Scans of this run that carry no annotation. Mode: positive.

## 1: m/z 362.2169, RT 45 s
345.196 100
99.069 32
97.078 31
344.387 26
113.120 20
157.009 17
101.121 16
232.227 15
123.126 15
327.253 14
215.194 13
111.093 12
301.951 10
181.115 9
115.089 8
141.052 7
295.147 6
109.099 6

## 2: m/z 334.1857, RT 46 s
317.210 100
316.203 48
99.033 29
97.124 25
171.158 21
113.059 21
115.084 20
169.185 20
157.163 19
299.125 18
109.098 12
123.158 9
274.157 8
270.901 8
149.087 8
111.116 8
204.020 7
131.125 7

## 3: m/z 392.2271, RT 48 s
375.160 100
374.249 81
357.150 35
113.013 30
98.997 26
157.065 23
373.328 14
127.064 13
111.100 12
262.148 12
123.115 11
332.161 11
115.054 10
341.167 10
169.073 10
148.984 10
329.066 10
384.234 9

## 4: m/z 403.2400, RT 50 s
385.283 100
386.196 69
197.146 15
367.296 14
255.200 12
343.206 11
305.072 10
384.393 10
359.277 10
329.238 9
357.232 9
345.257 9
211.141 9
283.070 9
182.966 8
326.337 8
271.174 8
361.313 7

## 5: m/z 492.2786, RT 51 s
474.487 100
475.411 98
362.238 81
457.267 51
113.041 50
432.380 48
157.129 46
473.666 43
111.129 34
123.100 32
429.398 18
248.184 18
125.123 16
171.034 15
415.212 15
169.138 15
456.539 14
181.186 14

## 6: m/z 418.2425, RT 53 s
401.292 100
402.285 35
359.246 16
383.289 14
373.393 11
123.127 10
384.255 10
361.316 9
99.111 9
363.329 8
331.311 7
355.275 7
319.290 7
127.131 6
321.067 6
299.156 6
374.758 5
151.167 5

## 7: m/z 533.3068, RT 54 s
515.280 100
524.910 84
516.365 83
473.336 37
403.201 32
498.464 29
445.258 27
475.425 23
497.361 17
489.403 17
471.321 14
331.259 14
343.292 14
413.175 14
271.228 13
459.362 13
457.401 12
415.317 12

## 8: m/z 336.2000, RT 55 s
318.199 100
319.237 35
115.123 19
278.175 16
276.171 15
248.246 12
222.162 11
97.087 11
113.147 11
123.164 9
206.139 9
301.219 9
137.048 8
111.093 8
300.355 8
178.150 7
292.235 6
189.170 6

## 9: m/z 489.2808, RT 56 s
471.410 100
472.318 80
480.881 48
359.246 26
429.286 21
401.134 21
470.389 16
369.233 16
431.373 15
453.256 14
454.305 14
412.234 13
427.363 12
285.118 12
123.081 11
426.224 10
299.159 10
169.122 10

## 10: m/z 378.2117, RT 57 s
361.320 100
113.141 67
99.043 56
115.053 55
248.207 46
157.117 44
123.135 40
141.135 29
343.231 26
155.174 22
359.840 20
95.072 20
311.285 17
320.256 15
137.096 14
181.150 14
139.126 13
287.225 11

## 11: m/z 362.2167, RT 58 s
345.230 100
113.109 23
98.979 21
97.117 16
344.390 13
157.116 13
123.136 12
327.270 12
115.073 10
232.202 7
295.163 5
141.060 4
95.110 4
285.197 4
137.109 4

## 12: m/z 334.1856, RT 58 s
317.238 100
316.235 77
97.114 47
169.178 36
171.195 31
115.150 31
109.129 26
99.129 25
167.175 21
123.113 20
299.187 18
157.059 17
149.123 16
125.131 15
111.148 12
155.193 10
298.311 10
131.123 9

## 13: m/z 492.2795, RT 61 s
475.203 100
362.205 73
474.377 72
432.344 35
457.187 35
157.107 30
473.417 28
123.131 22
111.101 22
248.136 19
113.114 18
153.080 15
429.034 15
115.141 14
169.212 14
155.128 13
456.245 12
171.172 12

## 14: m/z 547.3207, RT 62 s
529.311 100
530.265 69
417.314 53
487.268 30
512.322 29
528.678 24
311.272 24
489.346 22
427.212 21
511.409 19
449.245 18
459.302 17
473.141 14
443.318 14
501.342 13
357.215 13
416.233 12
471.287 12

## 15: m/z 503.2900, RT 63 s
485.337 100
486.250 71
405.005 37
484.669 30
443.139 22
373.358 20
445.316 20
468.320 18
457.363 16
264.234 14
383.212 11
371.210 11
123.057 11
181.015 11
427.225 11
467.250 10
239.171 9
221.211 9

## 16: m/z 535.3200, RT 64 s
517.390 100
518.406 51
405.245 46
475.102 36
477.342 29
516.651 21
291.272 20
447.410 18
437.303 16
489.347 15
415.278 15
307.194 14
347.259 14
473.437 14
421.420 14
435.189 13
491.284 13
123.159 13

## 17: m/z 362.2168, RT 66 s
345.154 100
99.045 28
344.377 25
97.085 18
327.165 14
232.147 13
113.079 12
156.994 11
111.082 9
115.104 8
215.139 7
141.123 7
123.093 7
181.102 7
295.234 5
243.039 5
302.184 4
95.125 4

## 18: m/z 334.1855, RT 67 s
317.140 100
316.307 53
101.099 40
115.091 30
169.129 27
111.125 25
167.120 24
274.269 23
171.167 20
149.130 20
113.118 19
204.097 17
157.105 16
123.140 13
125.081 12
299.228 10
215.196 9
131.112 9

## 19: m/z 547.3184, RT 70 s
529.351 100
417.304 57
530.383 54
512.434 32
311.359 22
449.139 21
511.433 19
427.289 17
489.212 16
528.382 14
487.272 14
459.333 13
357.286 13
473.321 12
237.176 11
443.431 11
494.503 11
515.388 10

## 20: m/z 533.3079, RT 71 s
515.335 100
524.876 89
403.228 52
516.269 46
498.362 44
473.195 35
445.230 26
514.547 25
457.311 18
521.859 18
475.265 18
489.098 17
401.091 17
413.143 16
471.253 15
435.186 13
497.226 13
343.127 13

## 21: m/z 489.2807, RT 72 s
471.236 100
472.230 85
480.849 81
359.130 26
454.333 25
283.085 16
391.210 16
431.265 16
369.197 15
453.356 14
429.346 14
412.352 11
470.347 11
433.380 11
266.892 11
373.139 10
271.098 10
445.248 10

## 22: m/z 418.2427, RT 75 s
401.262 100
402.277 37
359.317 18
384.286 14
319.299 11
383.380 9
361.229 8
289.218 7
374.435 6
97.072 6
342.301 5
157.142 5
123.118 5
331.304 5
357.344 5
391.176 5
291.299 5
137.146 5

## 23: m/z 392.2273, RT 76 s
375.151 100
374.280 67
357.247 33
113.003 31
99.010 22
97.090 19
156.998 19
373.348 14
115.111 14
262.236 12
123.058 12
341.249 11
329.236 11
171.155 11
111.063 11
101.102 11
356.339 9
127.139 9

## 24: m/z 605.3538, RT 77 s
587.494 100
475.424 66
588.417 38
570.393 37
586.764 30
507.196 28
545.511 23
547.460 22
289.115 21
474.819 21
401.212 19
530.982 17
245.214 16
501.355 16
265.332 16
517.339 16
569.469 15
343.300 14

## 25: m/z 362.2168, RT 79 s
345.297 100
344.402 29
99.058 27
113.029 20
123.048 15
115.045 13
157.146 13
101.111 13
111.054 12
327.232 12
302.218 9
232.146 9
287.309 7
181.176 6
343.263 6
95.120 6
326.336 5
215.121 5

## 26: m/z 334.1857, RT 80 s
317.180 100
316.250 70
169.119 39
97.073 36
101.046 33
115.154 32
171.213 30
299.098 29
149.138 18
167.141 15
111.051 15
204.239 13
157.100 13
123.156 9
283.291 9
141.099 8
257.130 8
193.177 6

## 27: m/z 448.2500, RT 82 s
431.200 100
169.138 38
318.188 34
413.246 33
430.392 22
97.050 20
157.160 19
99.134 19
113.137 16
371.218 16
115.106 16
123.102 16
109.111 15
141.156 11
385.232 11
204.163 11
125.110 10
388.284 8

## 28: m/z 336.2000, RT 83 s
318.211 100
319.199 59
97.104 13
115.112 12
300.312 12
222.233 11
131.057 11
164.182 10
209.210 9
99.128 8
113.029 8
301.289 8
157.110 7
285.327 7
290.363 6
137.156 6
181.218 6
101.108 5

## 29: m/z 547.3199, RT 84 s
529.377 100
530.375 48
417.316 48
487.333 22
449.219 19
311.269 18
503.484 17
512.370 17
528.649 17
489.284 16
471.363 15
511.481 14
427.187 14
459.416 12
443.244 12
375.161 11
303.208 11
374.194 10

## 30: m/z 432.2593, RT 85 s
415.366 100
416.336 85
398.298 16
345.239 15
397.413 12
373.188 12
414.430 10
387.362 10
359.150 10
123.146 9
333.291 8
245.020 8
375.280 8
99.068 8
193.152 7
313.130 6
307.280 6
303.355 6

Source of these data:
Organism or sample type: Homo sapiens
Acquired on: LTQ Orbitrap Velos
Time: 72 h
Material: hepatocarcinoma cell line cells
Treatment: mock infection (no virus)
Method: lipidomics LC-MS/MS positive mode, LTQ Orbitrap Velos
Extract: chloroform/methanol lipid phase (MPLEx)
Project: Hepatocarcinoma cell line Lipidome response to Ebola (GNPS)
